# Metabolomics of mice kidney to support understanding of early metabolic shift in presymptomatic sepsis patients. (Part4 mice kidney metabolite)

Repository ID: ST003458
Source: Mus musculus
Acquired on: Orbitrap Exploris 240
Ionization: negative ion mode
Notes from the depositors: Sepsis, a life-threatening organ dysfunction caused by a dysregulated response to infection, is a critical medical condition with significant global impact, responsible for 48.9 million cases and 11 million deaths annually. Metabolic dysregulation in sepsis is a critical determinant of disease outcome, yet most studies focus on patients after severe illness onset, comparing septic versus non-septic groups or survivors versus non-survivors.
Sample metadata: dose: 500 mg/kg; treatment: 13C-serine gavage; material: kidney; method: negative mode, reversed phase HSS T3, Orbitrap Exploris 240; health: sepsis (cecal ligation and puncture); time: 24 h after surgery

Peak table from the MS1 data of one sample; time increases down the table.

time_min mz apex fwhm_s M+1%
1.20 253.057 7.6e4 4 -
1.21 129.019 1.5e5 6 -
1.21 156.078 1.5e5 3 -
1.21 399.095 1.4e5 3 -
1.21 147.030 1.1e5 3 -
1.21 293.050 7.4e4 5 -
1.21 273.030 5.0e4 5 -
1.21 168.989 4.5e4 5 -
1.22 302.101 2.9e5 3 -
1.22 315.081 2.3e5 3 -
1.22 367.105 1.3e5 3 -
1.22 242.080 1.3e5 3 -
1.22 308.117 1.2e5 3 -
1.22 235.942 1.2e5 3 -
1.22 171.041 1.0e5 3 -
1.22 168.028 8.7e4 3 -
1.22 147.043 7.8e4 3 -
1.22 331.056 6.3e4 3 -
1.22 253.979 4.7e4 3 -
1.23 207.068 3.0e5 2 -
1.23 152.996 3.0e5 3 -
1.23 368.125 2.6e5 3 -
1.23 347.018 2.3e5 3 -
1.23 353.090 2.2e5 3 -
1.23 382.104 2.0e5 3 -
1.23 300.040 1.8e5 3 -
1.23 246.073 1.4e5 3 -
1.23 253.050 1.3e5 3 -
1.23 346.011 1.3e5 3 -
1.23 279.089 1.2e5 2 -
1.23 259.105 1.2e5 3 -
1.23 328.125 7.6e4 5 -
1.23 214.033 7.3e4 3 -
1.23 201.981 5.8e4 3 -
1.23 379.121 5.4e4 4 -
1.23 200.973 5.1e4 4 -
1.24 399.132 2.0e5 3 -
1.24 229.047 9.3e4 3 -
1.24 244.963 6.2e4 7 -
1.24 253.032 4.5e4 3 -
1.25 102.949 2.5e5 10 -
1.25 239.881 1.4e5 3 -
1.25 260.137 1.3e5 2 -
1.25 239.077 1.0e5 2 -
1.25 247.058 7.3e4 5 -
1.25 283.105 6.0e4 3 -
1.25 247.040 4.9e4 4 -
1.26 227.077 2.5e5 3 -
1.26 339.110 1.4e5 3 -
1.26 163.061 1.3e5 3 -
1.26 184.082 1.2e5 3 -
1.26 95.935 7.8e4 3 -
1.26 102.934 6.7e4 20 -
1.28 119.035 3.0e5 3 -
1.28 308.099 1.5e5 4 26
1.28 161.046 1.2e5 5 -
1.28 279.005 1.1e5 3 -
1.28 339.026 9.1e4 3 -
1.28 321.131 6.1e4 3 -
1.29 113.024 1.6e5 3 -
1.29 162.077 1.3e5 3 -
1.29 143.035 6.4e4 6 -
1.29 230.126 4.1e4 5 -
1.30 116.035 1.3e5 3 -
1.30 174.089 7.5e4 3 -
1.30 270.989 6.0e4 3 -
1.31 71.014 3.1e5 7 -
1.31 220.083 2.3e5 5 -
1.31 209.067 2.3e5 4 -
1.31 217.048 2.2e5 2 -
1.31 142.999 1.9e5 2 -
1.31 87.009 1.5e5 4 -
1.31 161.057 1.3e5 2 -
1.31 266.088 1.3e5 5 -
1.31 293.049 1.3e5 2 -
1.31 236.078 1.1e5 3 -
1.31 100.040 6.2e4 2 -
1.31 187.038 5.0e4 2 -
1.31 180.973 4.2e4 3 -
1.32 275.002 2.9e5 3 -
1.32 425.107 2.2e5 2 -
1.32 367.102 2.1e5 3 -
1.32 260.089 1.9e5 6 -
1.32 216.993 1.8e5 4 -
1.32 159.869 1.8e5 3 -
1.32 99.009 9.3e4 5 -
1.32 113.989 8.2e4 15 -
1.32 252.055 6.4e4 3 -
1.33 474.151 2.1e5 3 -
1.33 131.035 2.0e5 5 -
1.33 335.076 1.6e5 5 27
1.33 203.087 1.2e5 4 -
1.33 158.931 5.9e4 3 -
1.33 288.120 5.3e4 3 -
1.33 527.139 4.8e4 5 -
1.34 191.020 2.7e5 5 -
1.34 393.033 2.3e5 3 -
1.34 216.099 2.2e5 4 -
1.34 424.971 2.1e5 3 -
1.34 282.999 1.9e5 3 -
